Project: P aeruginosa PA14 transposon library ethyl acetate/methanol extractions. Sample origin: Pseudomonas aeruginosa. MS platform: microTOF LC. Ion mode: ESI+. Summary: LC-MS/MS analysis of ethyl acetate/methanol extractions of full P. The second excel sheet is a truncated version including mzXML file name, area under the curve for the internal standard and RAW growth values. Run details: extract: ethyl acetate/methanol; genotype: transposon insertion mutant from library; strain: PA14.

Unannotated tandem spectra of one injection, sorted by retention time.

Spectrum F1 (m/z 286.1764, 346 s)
95.0861 21
110.0661 12
118.0637 12
130.0659 17
134.0653 15
161.0275 15
161.9266 16
174.0572 26
175.0620 49
176.0645 23
186.0533 100
187.0555 17
188.0673 42
192.0629 16
200.0714 22
224.9606 14
275.2065 13
284.3217 17

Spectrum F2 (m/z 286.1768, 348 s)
144.0838 6
146.0569 12
159.0600 9
175.0623 55
186.0582 81
188.0721 30
190.0805 9
198.0899 10
200.0775 7
202.0841 13
214.0819 6
244.1688 10
257.1149 6
273.1379 5
284.2144 6
286.1764 100

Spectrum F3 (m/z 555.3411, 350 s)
161.0113 6
187.0257 6
189.0098 7
211.1319 38
218.9967 8
239.1626 24
250.0301 10
263.0460 6
283.2586 11
340.3185 16
357.1865 44
358.1901 9
385.2116 8
409.2921 55
410.2955 21
526.2381 8
552.6348 13
555.3466 100

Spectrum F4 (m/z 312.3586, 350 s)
72.0819 4
152.0564 5
175.0631 3
184.0823 3
186.0507 4
188.0766 5
198.0359 3
215.1463 3
239.2633 3
296.3324 15
303.1863 3
312.3628 100

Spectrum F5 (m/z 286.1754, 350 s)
146.0605 10
147.0677 6
170.0561 6
174.0568 5
175.0596 18
185.0782 8
186.0554 42
187.0549 10
188.0723 16
201.0813 6
202.0840 6
214.0818 8
226.1284 10
274.0023 5
284.3432 5
286.1794 100

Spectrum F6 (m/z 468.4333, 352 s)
83.0791 5
97.0983 8
102.0889 12
217.1618 6
234.0475 6
267.2607 6
294.2201 6
309.1990 6
311.2955 62
312.2984 8
328.3217 16
329.3328 9
355.8859 6
368.3530 100
369.3497 22
371.1615 7
394.3665 8
405.8412 7

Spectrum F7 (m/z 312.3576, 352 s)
176.0602 7
186.0426 9
188.0826 14
189.0804 8
194.9540 6
198.0993 6
200.0689 7
201.1252 9
223.1008 8
224.8752 9
272.0546 8
284.1936 8
296.3296 14
297.3271 16
312.3613 100

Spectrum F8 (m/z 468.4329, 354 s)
85.0603 8
95.0863 5
102.0882 10
123.1175 18
174.1708 10
200.0329 7
311.2968 37
312.2996 16
318.1283 8
328.3204 27
333.8362 8
368.3553 100
369.3484 24
386.1816 7
387.2471 6
394.3665 11
395.3713 5
412.3647 7

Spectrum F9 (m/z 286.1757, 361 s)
119.0773 9
129.0648 10
146.0602 13
147.0656 14
161.0520 9
162.0566 9
167.0524 8
172.0379 15
175.0618 95
176.0646 18
184.0791 7
186.0554 100
187.0617 8
188.0703 24
200.0687 19
202.0752 11
203.0820 8
284.1610 6

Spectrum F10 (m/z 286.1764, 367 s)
146.0603 7
147.0678 11
175.0620 35
176.0668 9
183.0986 7
186.0571 55
187.0556 20
188.0646 17
189.0692 22
196.0765 11
196.9701 10
198.1078 11
200.0685 8
201.0705 8
214.0913 7
216.1105 9
226.0040 9
286.1783 100

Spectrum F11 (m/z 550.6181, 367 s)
133.0635 7
149.0611 6
209.1491 9
298.3448 20
300.3519 6
382.2327 10
468.7401 6
498.4673 6
547.4168 6
550.6245 100

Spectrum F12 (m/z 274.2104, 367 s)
160.0746 17
172.0737 15
174.1367 21
189.0011 27
199.1679 19
200.0595 15
205.1036 27
212.0258 23
218.1487 18
231.1597 16
244.1720 32
249.1341 15
258.1833 100
259.1913 51
260.1852 17
272.2037 82

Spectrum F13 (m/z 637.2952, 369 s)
133.0967 8
147.1185 31
148.1110 8
185.1307 9
239.0470 15
261.9931 7
337.0212 78
338.0272 14
351.1756 7
357.0650 7
393.0844 86
394.0903 20
469.1135 9
525.1882 53
526.1800 10
581.2448 100
582.2469 33
637.2943 27

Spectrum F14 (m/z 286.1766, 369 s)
86.0980 13
128.0459 25
146.0616 36
147.0655 16
158.0976 20
159.0764 16
167.0690 21
170.0980 20
172.0740 19
175.0597 44
186.0555 100
187.0583 23
188.0669 38
198.0902 16
200.0688 64
201.0852 22
284.1934 18
284.3331 16

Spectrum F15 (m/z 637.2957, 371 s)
132.0949 7
147.1184 11
148.1212 13
175.0213 9
239.0470 10
307.0171 7
325.1010 7
337.0237 53
338.0263 13
393.0780 45
394.0870 15
408.3230 7
469.1228 7
525.1732 44
526.2009 10
581.2368 100
582.2490 20
637.2968 14

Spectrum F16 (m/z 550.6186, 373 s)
119.0842 6
154.9391 10
156.9849 6
244.1292 6
286.1953 6
288.1613 7
290.2643 6
296.3336 7
298.3447 10
324.2394 7
330.2584 9
346.1527 4
369.1620 9
548.3559 5
550.6244 100

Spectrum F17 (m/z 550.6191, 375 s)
170.0896 4
263.1187 8
296.3227 10
298.3395 12
316.1641 6
331.2785 7
389.0801 5
395.1132 7
485.0679 5
487.8093 5
509.3564 6
550.6239 100

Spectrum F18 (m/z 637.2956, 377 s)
83.0452 5
147.1163 13
163.0112 5
227.0423 5
239.0451 13
295.1069 5
337.0201 89
338.0274 14
355.0362 4
393.0873 57
394.0852 9
413.0522 8
469.1112 12
470.1234 5
525.1796 43
526.1830 10
581.2432 100
582.2481 37

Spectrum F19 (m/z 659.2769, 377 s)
286.1844 90
325.2155 90
338.0180 97
391.1642 100
393.0630 97
584.2396 69
612.4745 66
637.2982 72
638.3204 72
639.3112 76

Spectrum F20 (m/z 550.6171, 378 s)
197.1222 5
209.0846 6
298.3484 12
303.1311 4
315.1899 5
349.1831 4
355.2601 7
365.1313 7
411.7946 5
511.3720 4
548.5347 6
550.6230 100

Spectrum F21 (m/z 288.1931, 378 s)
117.0548 9
147.0678 9
159.0681 11
174.0443 10
175.0621 82
176.1106 13
186.0524 57
187.0558 7
188.0690 8
197.0775 8
198.0810 11
200.1046 8
202.0794 7
215.0811 10
258.1738 8
268.1675 10
273.1962 8
286.1804 100

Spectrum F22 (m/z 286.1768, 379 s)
146.0562 20
159.0680 12
172.0737 13
174.0526 16
175.0567 42
186.0541 75
187.0607 9
188.0684 31
189.0712 11
199.0635 11
200.0742 10
201.0795 10
202.0785 14
203.0911 11
214.0912 15
232.1783 10
272.2022 19
286.1797 100

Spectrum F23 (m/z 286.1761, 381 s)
93.0644 10
142.0709 8
158.0566 15
159.0679 10
172.0652 15
175.0626 63
179.0323 9
185.1302 9
186.0531 100
188.0631 50
189.0711 8
198.0855 8
200.0738 18
202.0984 11
257.1249 9
258.1821 16
267.1245 13
272.1973 18

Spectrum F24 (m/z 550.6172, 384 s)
183.1494 3
205.0395 3
213.1129 4
229.1481 3
239.1153 3
239.2336 4
245.2255 3
249.1539 5
295.1930 5
298.3398 8
299.3582 3
313.2319 3
331.2083 2
332.2118 3
550.6245 100

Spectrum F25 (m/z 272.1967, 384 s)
93.0706 14
147.0676 23
158.0566 7
159.0685 15
172.0788 12
175.0715 11
176.0596 11
183.0601 13
184.0709 5
185.0794 17
213.1036 14
270.1879 25
272.1992 100

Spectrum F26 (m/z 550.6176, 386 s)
87.0408 4
123.1172 3
197.1132 4
269.2122 5
272.9589 3
298.3438 16
301.2141 3
309.2655 3
313.2070 3
333.3232 4
349.6715 4
474.8178 3
527.3795 3
527.6870 5
528.0091 3
547.4004 3
548.6837 3
550.6247 100

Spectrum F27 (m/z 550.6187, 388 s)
123.1173 16
139.1235 14
161.1329 20
185.1132 19
219.1102 13
269.2021 16
286.1845 11
295.1776 11
296.3336 14
297.3549 22
298.3469 100
299.3449 46
313.2129 13
331.2199 30
332.2189 11
438.4844 16
440.4353 14
549.0427 16

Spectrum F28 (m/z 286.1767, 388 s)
88.0727 7
142.0559 9
146.0570 15
147.0795 11
170.0480 9
175.0605 36
176.0663 15
186.0540 76
187.0628 7
188.0666 17
198.0901 12
200.0696 24
201.0746 7
202.0809 21
217.1051 7
258.1895 8
284.2867 8
286.1783 100

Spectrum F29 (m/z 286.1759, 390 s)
107.0644 10
130.0661 11
146.0598 22
159.0626 17
162.0605 11
172.0739 8
174.0565 24
175.0596 68
176.0651 13
185.0785 11
186.0558 100
187.0522 8
188.0715 24
202.0933 18
215.0813 11
230.1241 8
242.1613 14
284.2874 46

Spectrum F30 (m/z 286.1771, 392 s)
69.0728 6
146.0586 22
147.0660 20
159.0681 7
160.0666 6
174.0557 13
175.0588 56
176.0646 16
186.0503 81
187.0653 7
188.0691 22
189.0801 13
200.0797 7
201.0706 8
215.0905 7
284.2038 6
284.2961 38
286.1796 100

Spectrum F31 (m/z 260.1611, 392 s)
130.0733 9
145.0342 5
146.0569 8
147.0636 24
172.0654 8
175.0628 48
176.0599 6
184.0739 5
186.0899 7
188.0647 11
202.0842 7
258.1419 16
260.1628 100

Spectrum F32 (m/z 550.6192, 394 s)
140.0574 23
144.0305 14
192.1957 20
237.1290 24
245.0664 22
296.3284 15
298.3487 100
299.3545 55
300.3523 34
301.9119 22
313.2130 15
329.2400 17
350.3637 18
394.3029 13
452.2182 17
495.7961 22
547.5206 16
548.6195 22

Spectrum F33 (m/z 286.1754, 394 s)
69.0675 9
146.0592 29
147.0679 15
156.0838 10
170.0633 10
174.0529 36
175.0616 97
176.0735 12
183.0742 10
186.0546 44
187.0610 9
188.0666 31
201.0708 9
244.1293 11
258.1691 9
273.2015 10
284.2872 33
286.1790 100

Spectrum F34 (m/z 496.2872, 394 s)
103.8570 30
211.1545 24
251.0497 36
271.3294 43
325.2043 27
326.1706 26
331.2091 30
340.3268 33
356.3667 26
396.3814 26
419.2531 43
456.3210 25
494.5667 100

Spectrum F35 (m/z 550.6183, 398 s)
97.0984 13
107.0448 10
134.1027 11
166.0985 11
229.1587 13
271.1830 13
286.1765 14
297.3376 11
298.3477 100
299.3596 30
312.9543 18
334.9906 13
339.1450 11
349.1604 11
472.4890 13
509.3577 11
533.4884 10
548.5995 30

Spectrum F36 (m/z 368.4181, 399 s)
174.0448 69
244.1498 67
268.2640 100
346.2247 71

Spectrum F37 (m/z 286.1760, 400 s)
128.0605 8
147.0630 30
158.0573 8
162.0570 12
170.0567 9
173.0762 10
175.0622 37
186.0553 68
187.0613 14
188.0707 23
189.0752 9
198.0905 8
202.0784 8
203.0918 8
216.1019 16
284.1831 8
284.3058 16
286.1801 100

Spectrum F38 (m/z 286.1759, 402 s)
116.0711 12
118.0642 10
130.0445 14
146.0653 39
147.0682 10
159.0721 15
175.0624 81
176.0696 24
186.0544 100
187.0526 11
188.0719 19
192.0459 12
198.0815 10
199.0657 10
201.0744 14
202.0786 21
212.1007 11
214.0919 10

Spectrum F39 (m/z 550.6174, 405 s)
102.0591 6
167.0114 5
220.9353 7
257.1257 7
265.1495 8
273.2860 11
296.3340 10
298.3430 100
299.3487 11
403.0850 5
483.8759 6
509.3714 6
510.3700 8
543.7243 9
548.5058 7

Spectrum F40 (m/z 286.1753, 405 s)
146.0572 20
147.0671 23
155.0663 9
158.0571 7
159.0684 8
162.0487 8
170.1563 8
175.0623 56
176.0678 8
184.0742 10
186.0553 100
188.0712 16
189.0804 14
199.0604 7
200.0684 15
202.0817 8
214.0824 9
228.0790 9

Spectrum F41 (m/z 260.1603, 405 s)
111.0851 25
132.0510 18
133.0490 22
147.0700 47
158.0571 14
159.0470 25
172.0741 21
175.0608 100
186.0863 33
200.0509 12
214.1197 15
258.1385 22

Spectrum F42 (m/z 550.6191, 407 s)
235.0624 1
296.3270 1
297.3331 1
298.3454 14
299.3438 3
300.3412 1
313.1791 1
369.3458 1
404.1475 1
436.3516 1
455.1507 1
528.1270 1
542.6839 1
548.6439 1
548.8487 1
550.6264 100

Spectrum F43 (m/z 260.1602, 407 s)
146.0584 55
147.0679 32
158.0608 12
159.0602 11
162.0567 11
170.0481 15
175.0643 100
176.0685 14
186.0624 11
187.0522 16
188.0736 10
189.0659 17

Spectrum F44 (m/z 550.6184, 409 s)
105.0688 10
140.9793 11
240.9132 7
244.1294 6
278.2821 6
280.1353 9
296.3363 18
298.3461 100
299.3536 18
301.1261 6
304.8318 9
377.2275 7
439.3794 10
496.1794 8
506.3787 8
509.3423 6
517.0676 8
547.3715 8

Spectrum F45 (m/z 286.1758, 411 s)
106.0577 6
146.0548 17
147.0716 6
158.0616 8
159.0661 11
174.0529 17
175.0600 54
176.0684 17
184.0617 6
186.0544 73
187.0529 17
188.0679 22
200.0688 10
201.0710 12
202.0819 10
233.1413 5
268.0531 7
286.1776 100

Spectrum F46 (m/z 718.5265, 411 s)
85.0955 7
89.0566 7
95.0801 8
107.0842 7
155.1853 6
239.2348 9
240.2410 8
247.2409 6
248.2499 6
265.2539 30
282.2764 21
314.2857 6
356.2344 6
423.4925 7
577.5214 100
578.5160 29
579.5242 11
716.5872 6

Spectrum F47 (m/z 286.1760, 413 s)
146.0571 10
147.0689 17
158.0651 6
159.0734 8
162.0568 8
172.0695 8
174.0530 6
175.0659 54
184.0680 8
185.0787 6
186.0535 100
187.0538 12
188.0677 27
189.0779 18
200.0749 12
202.0891 6
241.1409 7
286.1798 91

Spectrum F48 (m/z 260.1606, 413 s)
147.0654 53
148.0824 11
159.0707 27
174.0807 15
175.0643 100
176.0649 23
186.0599 21
188.0737 14
189.0768 21
199.8255 14
202.0935 15
205.1040 12

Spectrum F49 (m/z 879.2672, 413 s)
116.0522 8
172.1129 24
173.1181 4
286.0358 4
288.0311 4
471.1051 100
472.1068 21
473.1021 35
474.1082 9

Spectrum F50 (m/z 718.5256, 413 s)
67.0536 6
109.0988 5
121.0960 5
155.0027 6
221.2272 5
239.2395 13
240.2608 7
247.2415 5
265.2617 6
266.2436 6
282.2780 10
314.2802 5
340.2901 6
400.3892 6
495.3848 5
577.5177 100
578.5208 18
579.5329 17

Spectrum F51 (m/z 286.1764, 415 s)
128.0460 6
146.0630 9
147.0668 15
158.0571 7
159.0713 6
172.0741 9
174.0531 15
175.0610 38
176.0687 7
184.0700 6
186.0547 50
187.0595 21
188.0712 23
200.0649 9
201.0749 6
202.0831 15
226.1225 10
286.1803 100

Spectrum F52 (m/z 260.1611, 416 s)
146.0634 3
147.0604 5
175.0615 31
176.0675 12
186.0558 12
187.0874 3
188.0688 7
189.0770 4
202.0937 4
219.9228 4
260.1622 100

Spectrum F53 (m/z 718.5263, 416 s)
111.1121 9
121.0891 8
151.1544 6
191.1723 6
247.2368 7
265.2570 6
267.2712 9
282.2841 14
286.1743 5
308.2976 14
309.3000 5
315.2812 8
339.2763 8
577.5174 100
578.5171 42
579.5196 11
655.3514 7
662.2555 9

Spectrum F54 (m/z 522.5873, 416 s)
144.0765 77
240.2412 56
245.0867 65
255.0551 79
263.0778 65
270.3201 100
271.3245 67
275.1227 58
298.3412 67
299.3372 44
396.8261 44
479.2602 53
519.3307 67
520.4627 51

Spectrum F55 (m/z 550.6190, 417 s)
147.0836 1
149.0692 1
239.1253 3
286.1851 1
295.1612 1
298.3456 12
299.3470 3
300.6842 1
391.1833 1
408.1817 1
491.5480 1
507.0725 1
548.6143 1
550.6270 100

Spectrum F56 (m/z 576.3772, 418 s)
163.1135 5
306.2026 5
348.1723 6
357.1377 5
373.0551 5
390.0495 4
390.1376 5
404.2121 6
433.4278 6
445.2112 5
529.3297 5
537.3073 4
538.3279 7
543.2491 5
573.4240 4
574.3152 4
576.3841 100

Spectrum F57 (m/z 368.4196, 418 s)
81.0639 13
95.0864 5
139.1163 6
145.0191 5
147.1223 10
166.0491 8
172.1160 5
199.9698 6
217.9987 5
263.1192 6
268.2583 6
269.2758 5
299.1939 7
368.4232 100

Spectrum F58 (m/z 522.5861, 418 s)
268.1264 47
268.3039 56
270.3018 56
277.1883 58
292.1901 65
296.3341 81
298.3471 100
313.2767 67
404.0199 49
481.2857 56

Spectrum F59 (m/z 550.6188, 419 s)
73.0268 5
85.1014 3
239.1949 4
270.2178 3
296.3273 11
298.3460 100
299.3466 26
313.2696 6
420.1935 3
471.4913 3
479.1762 4
489.0918 4
548.6124 6

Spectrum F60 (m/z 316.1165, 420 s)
95.0801 8
107.0494 10
119.0874 8
154.0136 26
156.0155 8
168.0757 8
188.0737 12
197.0830 19
210.0948 12
223.2626 8
260.0592 100
261.0606 26
262.0632 14
286.2172 13
300.0929 18
300.2265 15
301.2922 8
314.2119 28
